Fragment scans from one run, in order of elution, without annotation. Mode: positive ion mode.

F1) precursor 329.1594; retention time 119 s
71.0497 61.4
81.0339 42.7
93.0701 23.7
109.0286 28.6
111.0441 21.5
114.0915 20.1
121.1013 71.0
139.1118 80.2
149.0962 53.4
167.1067 100.0

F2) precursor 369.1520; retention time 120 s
114.0914 6.4
175.0389 34.2
207.0660 32.1
210.0453 4.2
234.9908 5.3
369.1514 100.0

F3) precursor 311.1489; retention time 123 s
69.0341 9.1
79.0547 10.8
81.0341 9.8
85.0289 8.4
93.0703 34.5
109.0287 6.3
121.1013 24.1
149.0961 100.0
150.0995 6.2
167.1066 9.9

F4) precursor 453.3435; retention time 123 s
96.0811 23.6
100.1124 44.5
114.0916 63.6
209.1649 100.0
210.1490 54.3
226.1913 29.1
228.1593 22.3
322.2488 20.1
336.2276 15.2
453.3436 70.7

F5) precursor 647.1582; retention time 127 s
185.0415 10.8
187.0567 4.9
243.0831 3.1
331.0997 100.0
332.1031 6.5
338.0396 44.2
339.0471 15.7
375.9866 3.2
501.1005 7.3
647.1578 15.6

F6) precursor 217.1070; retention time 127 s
55.0549 9.9
83.0496 17.8
89.0601 8.8
101.0601 15.0
111.0443 61.1
129.0547 12.4
155.0702 100.0
157.0109 10.4
173.0808 44.4
217.1067 22.6

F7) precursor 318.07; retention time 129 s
139.0389 5.2
153.0180 10.0
165.0180 4.1
257.0441 7.7
274.0468 12.1
285.0389 24.2
286.0427 7.2
302.0417 78.5
303.0450 23.8
318.0685 100.0

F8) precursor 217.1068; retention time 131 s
55.0549 9.6
83.0496 19.1
89.0601 7.3
101.0600 14.5
111.0443 58.7
129.0547 9.9
155.0701 100.0
157.0109 24.7
173.0807 40.4
217.1066 24.5

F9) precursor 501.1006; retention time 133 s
185.0420 29.9
338.0393 100.0
339.0457 34.2
340.0495 3.3
374.9787 5.0
375.0542 2.6
391.9842 2.6
501.0995 14.4

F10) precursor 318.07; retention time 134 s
139.0389 5.4
153.0181 9.3
229.0493 4.6
257.0443 9.0
274.0471 11.4
285.0393 25.9
286.0428 7.8
302.0421 79.5
303.0454 24.2
318.0689 100.0

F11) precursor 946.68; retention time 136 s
493.3377 0.6
606.4228 1.0
719.5020 0.5
946.6745 100.0

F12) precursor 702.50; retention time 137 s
701.4937 100.0
702.4967 97.1

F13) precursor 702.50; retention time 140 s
63.7947 5.7
63.7981 1.9
96.7746 1.3
702.4969 100.0

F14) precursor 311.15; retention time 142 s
69.0342 8.0
79.0548 12.3
81.0340 15.3
85.0290 7.5
93.0703 31.2
109.0286 6.9
114.0912 8.3
121.1012 20.9
149.0960 100.0
167.1069 9.7

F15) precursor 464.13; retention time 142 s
114.0916 2.6
286.0469 5.6
301.0704 100.0
302.0737 29.3
303.0767 3.0

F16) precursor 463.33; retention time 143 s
114.0915 11.0
209.1646 2.2
228.1587 2.0
286.0469 2.3
301.0704 75.5
302.0737 11.0
463.3251 100.0

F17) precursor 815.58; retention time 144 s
64.0734 2.4
64.0772 3.5
815.5806 100.0

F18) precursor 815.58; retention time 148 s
95.0592 0.6
98.0533 0.6
167.9922 0.6
209.2093 0.6
220.7531 0.7
220.9164 0.6
437.7426 0.7
533.5797 0.7
815.5806 100.0

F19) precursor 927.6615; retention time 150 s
927.6611 100.0

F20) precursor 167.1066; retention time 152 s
67.0548 30.4
79.0547 25.8
81.0704 25.4
93.0703 46.4
107.0858 15.5
111.0443 45.9
121.1013 81.2
125.0598 25.4
149.0960 36.8
167.1066 100.0

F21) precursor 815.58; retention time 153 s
814.5765 93.6
815.5799 100.0

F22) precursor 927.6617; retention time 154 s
927.6605 100.0

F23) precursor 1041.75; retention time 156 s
1040.7454 86.1
1041.7478 100.0

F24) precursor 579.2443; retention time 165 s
65.9735 4.1
98.0657 4.5
114.0915 10.4
145.0280 6.9
177.0543 100.0
178.0584 5.3
309.2243 4.1
316.3617 4.8
576.4349 4.8
579.2390 19.7

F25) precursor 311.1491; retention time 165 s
69.0340 9.2
79.0547 14.3
81.0340 12.9
85.0288 9.5
93.0702 37.1
109.0286 8.7
121.1012 28.0
149.0960 100.0
150.0992 6.5
167.1062 12.8

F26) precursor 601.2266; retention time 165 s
71.9797 3.5
89.1149 3.6
114.0917 18.4
227.1340 3.7
377.0858 4.7
379.1005 39.8
458.9127 4.4
601.2247 100.0

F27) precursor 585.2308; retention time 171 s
75.8729 3.1
114.0914 5.5
147.0448 4.0
379.0998 17.8
585.2292 100.0

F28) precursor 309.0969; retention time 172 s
69.0340 3.8
81.0339 10.3
85.0286 7.4
109.0287 6.3
114.0915 4.8
119.0492 5.6
147.0437 100.0
147.0801 23.4
148.0473 4.8
165.0541 3.9

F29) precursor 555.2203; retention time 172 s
57.9707 1.8
69.0708 2.0
114.0912 7.4
331.0782 2.6
349.0892 21.1
370.8650 2.0
518.2379 1.9
555.2177 100.0

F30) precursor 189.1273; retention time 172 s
119.0854 21.1
133.1009 36.6
147.0802 7.0
147.1166 11.1
156.0930 7.1
161.1321 28.7
171.1163 14.9
174.1036 49.4
187.1115 8.6
189.1270 100.0

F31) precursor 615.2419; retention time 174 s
63.9589 2.6
114.0917 2.9
162.9160 3.2
288.9861 3.6
335.9150 3.1
374.6845 3.5
409.1099 35.3
615.2400 100.0

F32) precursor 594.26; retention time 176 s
114.0915 5.0
119.0493 4.8
147.0437 8.3
175.0389 53.3
176.0428 4.8
177.0553 2.9
207.0651 100.0
208.0688 19.3
209.1641 3.2
425.4817 2.7

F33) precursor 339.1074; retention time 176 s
69.0340 6.5
81.0338 15.2
85.0288 5.1
109.0285 6.7
114.0913 3.7
145.0282 38.6
177.0544 100.0
178.0579 7.6
321.0955 3.0

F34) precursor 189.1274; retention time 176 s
119.0856 26.2
133.1010 24.7
143.0856 9.8
147.0806 9.7
147.1168 16.7
156.0930 10.2
161.1324 21.3
171.1167 19.0
174.1038 47.0
189.1273 100.0

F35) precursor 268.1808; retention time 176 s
74.0969 100.0
75.1002 2.9
175.1228 11.9
195.0916 46.3
196.0951 3.2
268.1806 14.8

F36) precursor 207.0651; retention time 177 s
91.0547 43.1
95.0860 16.3
119.0493 100.0
123.0805 24.0
147.0440 98.0
149.0961 35.8
175.0389 99.4
184.9692 25.9
189.1276 18.2
207.0651 27.3

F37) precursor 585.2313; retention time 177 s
147.0439 2.1
177.0556 1.2
216.0401 1.7
229.9057 1.7
319.0783 1.1
361.0889 1.2
377.0850 5.1
379.1000 25.5
380.1034 1.5
585.2305 100.0

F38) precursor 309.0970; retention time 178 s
69.0341 5.8
81.0339 11.2
85.0289 8.1
97.0288 7.9
109.0286 5.3
119.0490 5.5
123.0441 2.7
147.0440 100.0
147.0803 39.5
148.0471 6.0

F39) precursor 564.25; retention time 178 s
145.0283 16.9
177.0545 100.0
178.0578 16.6

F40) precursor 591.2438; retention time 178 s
114.0914 4.1
119.0492 5.3
147.0442 7.0
175.0389 49.0
176.0436 4.3
177.0549 4.9
177.1269 8.3
205.1219 7.4
207.0651 100.0
208.0685 5.6

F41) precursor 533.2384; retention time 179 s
112.0172 3.8
114.0915 3.6
147.0439 100.0
147.0801 4.2
148.0475 17.7
149.0963 6.5
165.0902 3.7
404.7635 3.5
435.3497 3.3
533.2333 5.1

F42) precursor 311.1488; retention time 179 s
69.0340 10.4
79.0547 20.4
81.0339 14.1
85.0288 11.9
93.0702 50.5
109.0285 8.8
121.1013 35.1
149.0960 100.0
150.0992 5.5
167.1064 10.4

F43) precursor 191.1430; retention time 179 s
107.0858 39.9
109.0651 13.7
109.1014 58.6
121.1012 32.4
131.0855 34.4
133.1012 30.1
135.0804 51.5
149.0961 14.9
173.1324 45.6
191.1429 100.0

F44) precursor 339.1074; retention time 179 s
69.0341 5.2
81.0340 10.6
85.0289 4.9
109.0286 5.7
145.0283 36.2
177.0545 100.0
178.0581 6.2

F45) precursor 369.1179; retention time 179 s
69.0341 8.8
81.0340 15.9
85.0287 7.5
109.0287 6.9
119.0493 12.8
147.0438 22.2
175.0388 96.1
176.0419 7.3
207.0650 100.0
208.0684 7.7

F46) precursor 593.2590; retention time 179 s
81.0342 2.3
137.0957 2.7
147.0436 7.7
175.0390 44.6
176.0468 11.3
177.0530 2.2
188.0473 2.3
207.0651 100.0
208.0689 7.6
224.0685 2.5

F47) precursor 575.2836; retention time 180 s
114.0916 1.8
175.0388 2.1
177.0547 1.6
207.0656 6.9
301.2812 1.0
367.1361 1.9
369.1522 12.5
370.1555 1.2
391.1741 1.2
575.2827 100.0

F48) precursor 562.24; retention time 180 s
145.0283 26.7
146.0317 2.8
177.0545 100.0
177.1263 4.8
178.0580 15.3
205.1223 7.6

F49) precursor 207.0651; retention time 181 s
91.0546 37.9
119.0492 100.0
147.0439 91.1
149.0958 14.3
157.0395 11.3
175.0388 86.5
179.0702 10.4
184.9692 9.9
192.0415 16.2
207.0650 24.5

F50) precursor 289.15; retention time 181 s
92.0495 2.9
94.0654 12.0
195.0915 100.0
196.0950 22.0
289.1524 22.7

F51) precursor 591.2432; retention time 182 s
119.0490 5.3
147.0439 10.7
175.0388 51.6
177.0542 2.6
177.1273 6.8
205.1218 8.4
207.0649 100.0
208.0684 6.7

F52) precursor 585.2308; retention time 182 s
138.0553 2.0
377.0848 8.9
379.0993 85.3
380.1044 9.6
525.0667 1.9
550.7028 1.7
585.2293 100.0

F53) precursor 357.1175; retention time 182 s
114.0909 4.7
137.0597 25.5
145.0283 36.2
161.0600 4.4
165.0548 5.7
177.0544 100.0
177.1588 2.9
178.0587 5.7
194.0570 12.9
332.6791 3.0

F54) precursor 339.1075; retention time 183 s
69.0340 5.2
81.0339 11.4
85.0288 5.6
109.0286 4.9
145.0282 40.9
146.0317 2.3
177.0544 100.0
178.0578 6.2

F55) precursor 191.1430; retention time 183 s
69.0340 27.3
107.0857 36.9
109.1012 13.7
121.1013 28.3
131.0854 24.4
133.1010 80.0
135.0802 16.7
149.1323 20.7
173.1322 49.5
191.1429 100.0

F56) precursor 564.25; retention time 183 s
145.0281 15.8
146.0319 2.1
177.0544 100.0
178.0579 15.3
207.0645 6.3
222.2686 2.2
321.0971 2.2

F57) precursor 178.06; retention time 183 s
89.0389 8.2
117.0336 43.2
118.0369 6.5
134.0361 2.9
135.0443 3.4
145.0283 100.0
146.0316 19.4
149.0596 22.3
150.0628 3.6
178.0579 5.2

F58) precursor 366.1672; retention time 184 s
67.0548 3.7
81.0702 4.3
93.0703 10.5
95.0855 3.7
105.0702 3.9
107.0857 5.2
114.0911 5.4
127.9828 3.4
135.0813 3.9
366.1670 100.0

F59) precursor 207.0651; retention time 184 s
91.0545 41.3
119.0492 100.0
119.0855 12.1
123.0806 14.9
147.0438 95.8
149.0961 14.6
175.0388 84.1
184.9691 22.3
192.0417 16.5
207.0650 28.1

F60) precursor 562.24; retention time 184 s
114.0916 5.2
145.0280 21.5
146.0316 2.2
177.0544 100.0
177.1272 4.9
178.0577 14.0
205.1225 7.5

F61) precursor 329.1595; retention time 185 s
59.0497 5.9
81.0340 16.1
81.0703 40.9
85.0288 14.5
93.0702 29.7
109.0286 6.0
111.0442 11.9
121.1011 45.9
149.0960 100.0
167.1066 18.0

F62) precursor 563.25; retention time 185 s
70.0316 3.8
71.0060 3.6
80.9073 4.4
145.0284 9.4
146.0316 6.7
177.0541 100.0
178.0575 26.4
387.2769 4.7
557.5663 4.8

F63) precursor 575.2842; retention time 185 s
55.0790 2.6
65.9941 9.6
175.0386 4.1
207.0648 9.1
303.8487 2.6
367.1331 5.4
369.1506 35.6
370.1545 3.7
498.2405 2.7
575.2834 100.0

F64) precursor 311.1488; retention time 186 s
69.0338 6.9
79.0546 14.9
81.0339 10.9
85.0287 10.7
93.0702 44.9
97.0287 5.2
121.1011 34.8
149.0958 100.0
150.0991 5.9
167.1064 13.1

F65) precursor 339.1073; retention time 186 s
69.0340 5.6
81.0340 11.5
85.0287 4.5
109.0283 7.0
145.0282 36.6
177.0543 100.0
178.0577 6.0

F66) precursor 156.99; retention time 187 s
53.9397 6.1
74.9380 21.1
78.9974 10.3
92.9483 7.3
97.0078 30.0
106.9921 62.5
115.9641 72.1
125.0024 100.0
126.9552 8.3
133.9744 18.2

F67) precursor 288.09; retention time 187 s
195.0912 39.5
273.0625 100.0
274.0658 10.0
288.0859 63.3

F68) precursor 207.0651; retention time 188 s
91.0546 33.3
115.9642 17.1
119.0492 100.0
147.0438 92.7
147.1166 14.6
149.0957 13.1
175.0387 91.2
184.9691 36.5
192.0413 21.8
207.0648 29.0

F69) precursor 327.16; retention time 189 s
67.0547 14.0
95.0857 15.6
105.0336 16.4
131.0490 19.4
133.0646 42.2
135.0801 13.5
137.0595 100.0
145.0645 10.1
151.0757 18.0
163.0751 70.0

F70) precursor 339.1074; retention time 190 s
69.0339 4.3
81.0339 11.9
85.0287 5.8
109.0284 4.5
145.0282 39.8
146.0313 2.9
177.0544 100.0
178.0580 6.8

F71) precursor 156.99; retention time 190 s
53.9397 6.2
74.9380 19.4
78.9975 9.6
92.9484 6.8
97.0078 29.2
106.9921 67.3
115.9641 67.0
125.0025 100.0
126.9553 8.9
133.9744 16.3

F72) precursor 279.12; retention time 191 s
81.0342 3.9
102.8564 4.1
133.1004 4.9
149.0232 100.0
219.0558 5.5
224.0281 16.5
227.9050 4.2
232.8961 4.3
239.2361 4.6
279.1188 6.7

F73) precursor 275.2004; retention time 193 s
81.0703 50.3
91.0546 45.8
93.0702 51.6
95.0857 36.0
105.0702 62.0
107.0854 37.2
119.0856 72.2
133.1009 100.0
147.1167 74.2
275.2001 74.6

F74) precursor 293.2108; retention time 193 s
67.0549 50.5
81.0339 40.2
81.0703 100.0
93.0703 56.7
95.0855 49.8
109.1015 41.9
119.0853 45.4
133.1010 43.4
147.1166 40.5
149.0958 55.5

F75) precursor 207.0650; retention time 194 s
91.0545 33.2
115.9640 26.3
119.0491 100.0
147.0438 80.3
149.0956 14.8
175.0387 81.8
179.0703 14.8
184.9690 51.9
192.0414 20.3
207.0651 24.6

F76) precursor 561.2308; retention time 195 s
72.0835 3.1
177.0538 5.9
211.1616 3.2
407.0968 11.9
410.0034 3.8
561.2296 100.0

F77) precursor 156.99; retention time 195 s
53.9397 6.3
74.9380 23.8
78.9975 10.7
92.9483 7.6
97.0078 30.5
106.9921 67.5
115.9641 79.8
125.0024 100.0
126.9553 9.2
133.9744 18.5

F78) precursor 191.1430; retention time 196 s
71.0497 26.5
107.0856 79.4
109.1012 60.7
121.1011 52.0
131.0853 34.1
133.1010 37.6
135.0805 23.4
147.1165 29.5
173.1323 55.9
191.1427 100.0

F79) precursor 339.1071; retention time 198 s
69.0342 5.7
81.0338 17.9
85.0288 4.5
109.0285 3.4
109.1007 2.7
114.0916 3.5
145.0281 48.6
177.0545 100.0
178.0573 3.0
186.0179 2.4

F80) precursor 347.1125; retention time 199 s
55.0549 7.3
67.0548 16.3
85.0651 17.1
203.0334 8.7
230.0206 8.9
231.0282 9.7
233.0440 34.6
248.0312 54.9
263.0546 100.0
264.0580 9.1

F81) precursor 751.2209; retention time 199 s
285.0377 10.2
372.0804 8.1
387.1047 100.0
388.1070 10.7

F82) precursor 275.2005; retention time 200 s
81.0704 37.3
91.0546 37.5
95.0859 31.6
105.0701 75.5
107.0858 32.7
119.0856 64.9
133.1011 92.4
145.1011 39.1
147.1167 72.6
275.2003 100.0

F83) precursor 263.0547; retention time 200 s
174.0311 14.3
190.0260 4.9
192.0415 7.3
203.0338 4.9
220.0363 13.3
230.0208 17.5
233.0079 12.4
248.0313 100.0
249.0346 9.9
263.0547 76.8

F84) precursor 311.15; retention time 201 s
69.0339 11.3
79.0546 10.8
81.0342 11.6
85.0287 9.3
93.0702 35.7
98.0967 46.0
121.1013 34.0
131.0855 6.3
149.0959 100.0
167.1068 14.4

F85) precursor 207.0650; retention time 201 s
91.0545 35.8
115.9642 17.2
119.0492 100.0
147.0439 86.8
149.0959 19.8
157.0393 10.9
175.0387 84.9
184.9688 27.0
192.0413 11.0
207.0650 25.6

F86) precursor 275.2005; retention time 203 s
81.0702 40.7
91.0545 44.4
93.0701 39.8
105.0700 74.8
107.0857 36.1
119.0855 78.5
133.1010 87.2
145.1009 31.7
147.1165 66.5
275.1999 100.0

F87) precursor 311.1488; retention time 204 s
79.0546 7.6
81.0339 14.3
85.0287 7.6
93.0702 28.4
98.0966 13.8
109.0286 6.3
121.1012 25.5
149.0959 100.0
150.0990 8.3
167.1064 13.2

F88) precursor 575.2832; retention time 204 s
317.0657 1.6
367.1362 2.4
369.1510 13.6
536.2438 1.5
575.2819 100.0

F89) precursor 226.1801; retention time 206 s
69.0704 32.0
81.0703 61.0
83.0859 78.9
95.0858 62.0
97.1015 49.2
107.0858 42.6
121.1011 41.0
163.1480 56.8
180.1744 100.0
226.1798 33.0

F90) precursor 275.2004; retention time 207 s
81.0702 38.4
91.0545 35.2
93.0701 34.2
95.0857 27.8
105.0699 78.9
107.0855 36.2
119.0855 75.7
133.1011 84.4
147.1164 75.2
275.2000 100.0

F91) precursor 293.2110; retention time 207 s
67.0548 42.9
69.0704 35.4
81.0338 50.0
81.0702 61.8
93.0700 57.2
95.0859 37.5
107.0857 59.9
131.0491 100.0
149.0960 64.3
275.2001 36.8

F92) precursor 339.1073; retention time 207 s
69.0340 4.3
81.0339 10.2
109.0285 2.2
109.1012 2.1
145.0282 32.1
177.0544 100.0
178.0574 2.8
287.9176 2.4
337.0286 2.5

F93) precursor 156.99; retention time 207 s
53.9397 6.1
74.9380 24.8
78.9975 9.6
92.9484 8.2
97.0079 29.6
106.9921 62.1
115.9641 88.8
125.0025 100.0
126.9554 9.5
133.9745 19.4

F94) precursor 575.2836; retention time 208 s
114.0909 1.9
114.9395 1.4
167.0063 1.5
346.8796 1.5
351.9238 1.4
367.1351 2.2
369.1508 16.5
559.0864 1.8
575.2818 100.0

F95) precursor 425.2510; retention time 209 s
57.0339 4.0
59.0497 6.9
95.0858 4.2
107.0855 4.7
114.0914 4.4
166.9480 3.4
313.6699 3.3
325.2455 3.3
363.9740 3.0
425.2504 100.0

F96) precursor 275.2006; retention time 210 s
81.0701 46.8
91.0545 32.9
95.0859 34.9
105.0701 87.9
119.0854 83.4
133.1010 96.8
145.1012 33.0
147.1164 75.7
161.1324 34.8
275.1996 100.0

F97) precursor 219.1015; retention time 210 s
131.0856 30.0
134.9558 13.4
150.9510 18.0
157.0645 20.1
159.0803 28.9
174.0672 48.8
175.0737 14.2
189.0907 100.0
201.0908 41.8
219.1011 45.3

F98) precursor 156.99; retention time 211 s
53.9397 6.5
74.9380 29.6
78.9973 10.5
92.9483 9.9
97.0078 29.2
106.9920 65.5
115.9640 96.6
125.0024 100.0
126.9553 8.9
133.9743 20.9

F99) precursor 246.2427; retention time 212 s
57.0705 1.8
70.0654 3.5
88.0760 13.1
102.0915 3.9
106.0865 11.5
183.9237 1.3
186.9284 1.1
202.2154 0.9
228.2317 10.4
246.2423 100.0

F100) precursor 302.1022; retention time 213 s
241.0726 5.5
269.0677 27.6
270.0722 2.9
286.0712 2.4
287.0782 96.6
288.0815 9.3
302.1017 100.0

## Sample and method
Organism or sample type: Euphorbiaceae
Instrument: Q-Exactive Plus
Preparation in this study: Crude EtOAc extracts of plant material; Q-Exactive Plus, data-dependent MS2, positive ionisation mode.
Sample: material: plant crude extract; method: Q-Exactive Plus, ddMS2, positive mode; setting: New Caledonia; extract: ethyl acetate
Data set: New Caledonian Euphorbiaceae part1
